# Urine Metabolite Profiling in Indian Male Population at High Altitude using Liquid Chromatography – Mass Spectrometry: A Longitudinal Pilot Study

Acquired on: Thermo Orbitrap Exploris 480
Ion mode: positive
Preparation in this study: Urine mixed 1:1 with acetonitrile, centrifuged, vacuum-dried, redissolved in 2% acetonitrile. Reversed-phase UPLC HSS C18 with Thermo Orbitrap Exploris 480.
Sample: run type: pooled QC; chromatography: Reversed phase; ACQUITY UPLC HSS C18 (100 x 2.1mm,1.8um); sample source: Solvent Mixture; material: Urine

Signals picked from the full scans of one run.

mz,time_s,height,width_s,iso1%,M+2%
234.1816,39,5.1e6,6,-,-
100.0289,39,4.9e6,6,-,-
100.5265,39,4.8e6,5,-,-
319.0053,39,4.8e6,5,-,-
443.9624,39,4.8e6,4,-,-
200.0519,39,4.7e6,5,-,-
143.0416,39,4.6e6,6,-,-
165.0623,39,4.5e6,6,-,-
182.0413,39,4.5e6,5,-,-
382.9289,39,3.9e6,4,-,-
101.0197,39,3.8e6,5,-,-
444.9584,39,3.5e6,4,44,-
423.9557,39,3.4e6,4,-,-
402.9368,39,3.2e6,4,44,-
182.9626,39,3.2e6,5,-,-
226.3725,39,3.1e6,5,-,-
160.0569,39,3.0e6,6,-,-
328.9808,39,2.8e6,4,-,-
129.9793,39,2.5e6,5,-,-
141.0511,39,2.5e6,5,-,-
426.9016,39,2.4e6,4,-,-
187.0566,39,2.4e6,4,-,-
356.9757,39,2.2e6,4,-,-
337.9698,39,2.2e6,4,-,-
425.9528,39,2.2e6,4,-,-
424.9565,39,2.1e6,4,-,-
102.9704,39,2.0e6,5,-,-
200.9733,40,1.0e7,5,22,24
159.1495,40,9.5e6,9,11,-
198.9403,40,8.4e6,5,-,-
234.9616,40,7.0e6,5,12,17
400.9398,40,6.0e6,4,-,-
169.0460,40,5.4e6,6,-,-
244.9928,40,4.9e6,6,-,-
240.9673,40,3.2e6,4,-,-
372.9533,40,3.1e6,5,-,-
442.8792,40,3.1e6,4,-,-
398.9064,40,3.0e6,4,-,-
401.9405,40,2.9e6,4,-,-
214.9179,40,2.9e6,5,-,-
